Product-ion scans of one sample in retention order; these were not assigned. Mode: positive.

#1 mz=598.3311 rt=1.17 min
mass/charge|Int.
598.3336|100
184.0720|51
282.1118|15
440.2071|14
327.1094|13
268.0876|8
222.0891|5
439.2100|4
340.1112|4
536.2035|3
494.0331|3
184.0989|3
396.1622|3
456.1955|2

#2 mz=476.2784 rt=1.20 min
mass/charge|Int.
335.2683|100
371.9612|60
335.2515|14

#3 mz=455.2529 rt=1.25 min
mass/charge|Int.
59.0629|100
455.2528|100
365.3232|55
383.3434|16
393.0044|12
350.8711|12
290.8807|7

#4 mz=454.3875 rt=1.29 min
mass/charge|Int.
383.3343|100
365.3207|63
454.3893|35
401.3430|28
149.0250|8
215.1734|8
135.1217|7
365.2817|7
213.1690|6
253.1952|5
419.2299|5
403.0479|5
133.0674|4
201.1619|4

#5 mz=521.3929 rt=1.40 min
mass/charge|Int.
184.0734|100
503.3328|49
185.0764|29
104.1077|24
124.9998|7
105.1109|6
519.6724|5
86.0976|5
338.2755|4
258.1108|3
444.2573|2
166.0618|2
502.3303|2
60.0831|1

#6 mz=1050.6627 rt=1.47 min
mass/charge|Int.
1050.6509|100
521.3388|23
990.4041|23
802.6775|17
520.3510|15
628.3427|15
104.1078|10
812.2462|8

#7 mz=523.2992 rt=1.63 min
mass/charge|Int.
184.0728|100
185.0758|23
493.2378|18
505.3476|9
124.9995|6
478.3246|5
104.1064|4
86.0965|4
340.2951|4
255.0031|2
479.3481|2
177.9213|2

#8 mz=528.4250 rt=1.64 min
mass/charge|Int.
528.4245|100
387.2918|64
88.1126|34
104.1099|22
498.7895|22
478.3302|18
469.2646|18
511.3007|16
240.0993|15
511.3374|10
313.2840|8
329.2024|7
504.3404|5
119.0892|5

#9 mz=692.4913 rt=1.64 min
mass/charge|Int.
692.4924|100
518.3218|23
632.2683|15
675.4705|12
589.1836|6
184.0748|5
498.3411|4
349.2727|4
305.2483|4
632.2255|3
261.2251|3
529.1721|3
482.7387|3
133.0856|3

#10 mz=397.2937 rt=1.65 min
mass/charge|Int.
271.1570|100
397.2982|89
380.2150|31
121.0667|22
149.0229|22
209.1225|11
165.0910|8
256.9722|7
119.0660|6
291.2313|6
89.0579|6
133.0837|5
57.0724|4
150.0250|4

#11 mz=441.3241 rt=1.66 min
mass/charge|Int.
441.3296|100
315.1906|42
165.0894|29
209.1184|25
320.9402|20
215.0023|17
172.9390|15
214.9558|14
291.2248|10
260.9683|9
153.0008|7
133.0850|7
88.1148|5
121.0648|3

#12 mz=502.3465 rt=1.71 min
mass/charge|Int.
502.3493|100
443.2737|50
399.2482|11
485.3590|8
313.2760|6
104.1085|5
485.3435|4
319.2832|4
177.1106|3
161.0164|3
500.7508|3
131.0078|2
291.2266|2
133.0838|2

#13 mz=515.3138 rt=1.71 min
mass/charge|Int.
515.3126|100
478.3290|21
104.1078|18
485.7797|10
316.9432|6
478.3599|6
431.1907|6
313.2785|4
162.9474|4
478.2692|4
180.9596|3
295.1846|3
290.9396|3
125.0005|3

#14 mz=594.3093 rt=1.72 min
mass/charge|Int.
594.3081|100
184.0722|27
534.2823|13
478.2616|8
104.1061|5
431.1914|4
162.9478|3
449.1964|3
419.2006|2
86.0951|2
482.7307|1
475.2073|1
592.3743|1
295.1895|1

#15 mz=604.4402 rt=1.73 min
mass/charge|Int.
604.4413|100
587.4196|40
305.2444|10
89.0605|7
447.2658|7
133.0849|5
261.2203|4
544.3361|3
573.2557|3
349.2750|3
221.1380|3
481.2051|2
403.2293|2
184.0788|2

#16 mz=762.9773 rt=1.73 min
mass/charge|Int.
762.9821|100
518.3181|10
515.3145|6
104.1076|5
397.2098|1
184.0893|1

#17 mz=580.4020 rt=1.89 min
mass/charge|Int.
522.3538|100
184.0743|19
518.2571|10
504.3414|7
457.2024|7
439.7503|6
580.4048|6
475.2225|5
104.1077|5
477.2300|3
440.2481|3
388.1998|2
520.6834|2
562.3223|1

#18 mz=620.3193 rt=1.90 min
mass/charge|Int.
620.3213|100
184.0726|16
560.3051|14
504.2774|11
104.1082|5
501.2271|4
457.2014|3
339.2161|3
516.2070|3
618.3701|2
445.1876|2
321.2187|2
560.1891|2
475.2272|1

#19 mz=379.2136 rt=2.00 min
mass/charge|Int.
319.1931|100
214.9531|38
337.2059|26
274.9741|10
256.9636|9
276.9799|8
319.0016|7
149.0203|7
258.9460|6
258.9685|6
275.0130|5
172.9408|4
196.9426|4
280.1006|4

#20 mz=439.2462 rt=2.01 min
mass/charge|Int.
439.2497|100
319.1939|98
379.2166|34
337.2050|21
135.0799|16
263.1238|14
214.9536|14
305.1730|11
256.9601|11
159.1171|11
207.0990|9
199.1124|7
119.0884|6
275.0012|6

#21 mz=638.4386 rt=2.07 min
mass/charge|Int.
638.4300|100
184.0727|37
525.0269|10
185.0787|5
186.0747|4
448.9487|4
492.2682|4
446.9530|3
603.1365|3
603.2162|3
464.9844|2
341.0363|2
603.0551|2
326.9811|2

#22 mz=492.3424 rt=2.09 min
mass/charge|Int.
475.2998|100
363.1731|89
492.3368|69
419.2336|66
307.1100|37
251.0461|26
102.1263|8
436.1598|7
436.1861|6
475.2039|5
377.0821|4
369.0169|4
433.1579|4
387.9051|3

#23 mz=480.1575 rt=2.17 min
mass/charge|Int.
281.0512|100
223.0637|83
297.0824|51
371.1021|42
355.0699|37
463.1304|35
207.0319|33
299.0622|19
225.0420|17
445.1199|14
266.9994|12
149.0444|10
480.1548|7
265.0187|7

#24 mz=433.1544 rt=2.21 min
mass/charge|Int.
433.1526|100
377.0911|69
321.0250|31
335.1764|23
215.1523|14
147.0201|13
205.0374|9
241.0650|8
244.9901|6
223.0484|6
271.1988|3
215.0812|3
279.1059|3
57.0697|2

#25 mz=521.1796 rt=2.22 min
mass/charge|Int.
184.0675|100
214.9467|52
59.0627|45
428.7526|18
356.9804|17
59.0692|7

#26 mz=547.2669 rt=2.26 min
mass/charge|Int.
547.2691|100
488.2811|99
487.2821|55
146.9807|36
341.2988|31
342.3102|25
59.0618|14
488.3232|12
480.2636|7
468.1610|7
397.2065|6
72.0933|6
86.0968|4
342.2991|4

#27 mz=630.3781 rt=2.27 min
mass/charge|Int.
630.3713|100
119.0885|12
531.2675|8
263.1320|7
100.1135|7
570.2525|5
465.2356|5
307.1088|3
133.0641|3
531.2845|3
518.9985|1

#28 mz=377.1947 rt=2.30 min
mass/charge|Int.
256.9635|100
274.9764|37
214.9484|12
196.9215|5
98.9761|4
296.2243|4
317.0304|4
149.0269|3
295.1953|2
292.9784|2
275.0050|1
256.9954|1

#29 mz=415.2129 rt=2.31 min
mass/charge|Int.
295.1940|100
313.2053|51
355.2158|21
303.0901|15
373.2402|13
234.9079|4
313.2630|3
119.0876|3
189.0126|2
301.1378|1

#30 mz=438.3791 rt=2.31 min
mass/charge|Int.
421.3529|100
239.1520|65
403.2442|43
133.0860|38
378.2042|19
143.1127|14
396.1972|14
421.2684|7
149.0227|6
377.3250|5
89.0636|5
279.1478|4
257.9687|4
55.0576|4

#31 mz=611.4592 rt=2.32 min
mass/charge|Int.
295.1921|100
551.4387|77
313.2076|51
611.4501|24
551.2063|23
473.1808|15
416.0292|14
551.2207|12
524.3557|12
524.4009|12
184.0713|12
449.1204|11
593.2834|4
569.4676|4

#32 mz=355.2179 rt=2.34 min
mass/charge|Int.
295.1945|100
313.2040|44
263.2360|5
147.1176|3
314.2167|3
119.0843|2
245.2208|2
98.9747|2
337.2755|2
266.9967|2
296.1869|2
199.0774|1
121.1000|1
331.2140|1

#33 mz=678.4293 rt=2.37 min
mass/charge|Int.
184.0736|100
660.4146|36
575.2001|34
546.3419|25
524.3768|22
575.2169|18
423.3412|12
355.0682|9
618.1820|8
147.0718|7
565.0459|7
487.2805|7
185.0692|6
104.1069|3

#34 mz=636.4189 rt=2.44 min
mass/charge|Int.
636.4191|100
184.0729|30
554.3259|10
104.1058|2
619.2668|2
524.3622|1
310.0278|1
543.3474|1
524.3875|1
149.0311|1
185.1008|1

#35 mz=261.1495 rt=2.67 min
mass/charge|Int.
98.9763|100
99.9796|43
158.9981|35
201.0582|31
159.9977|29
140.0025|13
116.9856|12
181.0858|11
178.0090|11
159.0327|10
141.0460|10
219.0108|8
177.0138|7
160.0332|7

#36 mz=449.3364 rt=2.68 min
mass/charge|Int.
449.3365|100
59.0620|70
256.9643|7
280.9592|7
238.9518|6
240.9324|4
274.9722|3
327.0068|1
300.9420|1

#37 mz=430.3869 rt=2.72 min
mass/charge|Int.
430.3843|100
311.2917|69
88.1107|8
310.2210|5
374.3575|4
149.0406|4
327.2274|4
310.2017|3
57.0743|2

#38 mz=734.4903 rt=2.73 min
mass/charge|Int.
734.4955|100
184.0728|10
674.3151|10
149.0234|2

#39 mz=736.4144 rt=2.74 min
mass/charge|Int.
736.4075|100
100.1132|12
184.0697|4
616.1060|2

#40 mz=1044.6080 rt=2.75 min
mass/charge|Int.
637.3018|100
654.3289|35
1044.6039|16
581.2388|8
391.2853|6
525.1714|1

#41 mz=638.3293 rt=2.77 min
mass/charge|Int.
582.2463|100
526.1799|24
581.2451|17
525.1792|9
337.0243|8
394.0854|5
393.0797|5
470.1124|4
338.0310|4
636.2691|3
469.1320|2
582.5743|1
578.0526|1
147.1180|1

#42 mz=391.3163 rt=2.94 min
mass/charge|Int.
149.0234|100
167.0337|13
279.1596|6
71.0869|3
113.1332|2
57.0726|2
121.0284|2
261.1478|2

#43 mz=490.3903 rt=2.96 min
mass/charge|Int.
100.1121|100
371.2418|55
490.3882|35
430.0094|17
473.1478|12
371.2724|8
223.1277|7
223.1364|7
447.2664|6
447.2903|6
367.9763|5
135.0761|5
100.1380|4
393.3258|3

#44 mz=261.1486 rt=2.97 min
mass/charge|Int.
98.9756|100
140.0010|31
158.9958|31
99.9803|25
160.0038|21
141.0013|20
177.0059|17
160.0353|11
159.0300|11
220.0911|8
201.0327|5
201.0738|5
200.0265|4
159.0385|4

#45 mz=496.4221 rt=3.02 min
mass/charge|Int.
496.4228|100
283.1782|64
355.3193|50
184.0744|31
478.3282|19
479.3877|17
133.0866|15
89.0611|12
436.0468|8
125.0005|5
239.1456|4
184.1011|4
414.2755|4
207.1194|3

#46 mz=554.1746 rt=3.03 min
mass/charge|Int.
371.1015|100
355.0708|88
223.0633|34
281.0512|29
266.9994|22
554.1754|18
207.0323|11
537.1494|8
297.0828|7
285.0100|6
225.0425|5
299.0619|5
519.1381|5
341.0172|5

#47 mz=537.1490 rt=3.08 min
mass/charge|Int.
355.0681|100
371.1018|87
281.0477|33
266.9985|28
312.9148|15
372.9424|13
355.0906|12
223.0678|11
223.0562|7
415.0278|6
225.0417|5
414.9776|5
282.0495|5
429.0734|5

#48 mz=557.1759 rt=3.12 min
mass/charge|Int.
374.0985|100
358.0660|63
373.0970|59
372.0937|43
224.0609|28
223.0625|28
357.0633|26
355.0630|25
356.0640|25
225.0606|17
371.1033|17
268.9981|15
283.0371|14
226.0625|12

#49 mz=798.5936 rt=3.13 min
mass/charge|Int.
391.2842|100
149.0223|25
279.1576|12
261.1483|10
408.3018|10
798.5906|9
167.0351|6
266.1655|3
113.1311|2
413.2547|2

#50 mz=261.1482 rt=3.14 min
mass/charge|Int.
98.9746|100
160.0006|48
140.0076|37
99.9792|37
158.9949|34
160.0308|20
177.0086|17
201.0614|9
141.0112|8
220.0572|3
201.0234|3

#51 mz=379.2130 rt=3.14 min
mass/charge|Int.
214.9560|100
172.9437|44
256.9941|39
232.9649|35
275.0137|29
149.0209|25
258.9395|13
318.9724|10
274.9718|9
256.9640|9
258.9572|6
101.0596|4

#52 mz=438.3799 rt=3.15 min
mass/charge|Int.
239.1463|100
397.2965|51
256.9646|42
421.3481|30
173.0398|27
149.0212|20
285.1592|18
89.0594|16
396.0240|13
155.0316|13
415.2849|10
403.2395|10
257.9728|9
397.2795|9

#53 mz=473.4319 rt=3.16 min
mass/charge|Int.
413.2624|100
301.1374|11
256.9618|6
456.2453|6
88.1130|6
353.0494|5
311.1529|2

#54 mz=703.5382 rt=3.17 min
mass/charge|Int.
703.5289|100
184.0712|31
355.0797|4
597.1943|3
643.1741|2
166.0590|1
599.2032|1
555.1801|1
371.1135|1

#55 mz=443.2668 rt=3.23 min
mass/charge|Int.
323.2239|100
309.2093|64
443.2678|53
341.2380|46
383.2368|23
401.2546|16
383.2526|13
327.2175|10
98.9753|1

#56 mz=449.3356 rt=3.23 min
mass/charge|Int.
449.3353|100
59.0624|71
367.2837|35
407.2661|18
389.2520|15
372.1078|8
243.0159|5
117.0155|3

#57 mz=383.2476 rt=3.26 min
mass/charge|Int.
323.2253|100
341.2351|37
383.2493|18
309.2086|7
327.2193|4
133.1033|3
322.9962|3
159.1157|2
81.0751|2
219.0564|1
325.2832|1
322.1828|1
95.0852|1
161.0931|1

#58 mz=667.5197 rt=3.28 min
mass/charge|Int.
667.5161|100
323.2213|41
383.2462|33
309.2053|21
607.4880|21
607.4996|18
457.2165|15
341.2298|12
382.2710|9
521.2133|5
427.1909|5
563.2530|3
88.1110|2

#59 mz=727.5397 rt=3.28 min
mass/charge|Int.
667.5114|100
309.2097|22
443.2748|21
383.2443|16
323.2206|13
607.4990|11
341.2326|9
653.5043|8
685.5099|7
443.1948|7
327.2193|6
607.4739|5
727.5347|5
323.2387|5

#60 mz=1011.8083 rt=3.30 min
mass/charge|Int.
667.5242|100
1011.8207|73
727.5607|11
951.4792|8
727.5379|7
951.7077|5
951.7687|5
653.5087|4

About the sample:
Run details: run type: pooled QC
Study: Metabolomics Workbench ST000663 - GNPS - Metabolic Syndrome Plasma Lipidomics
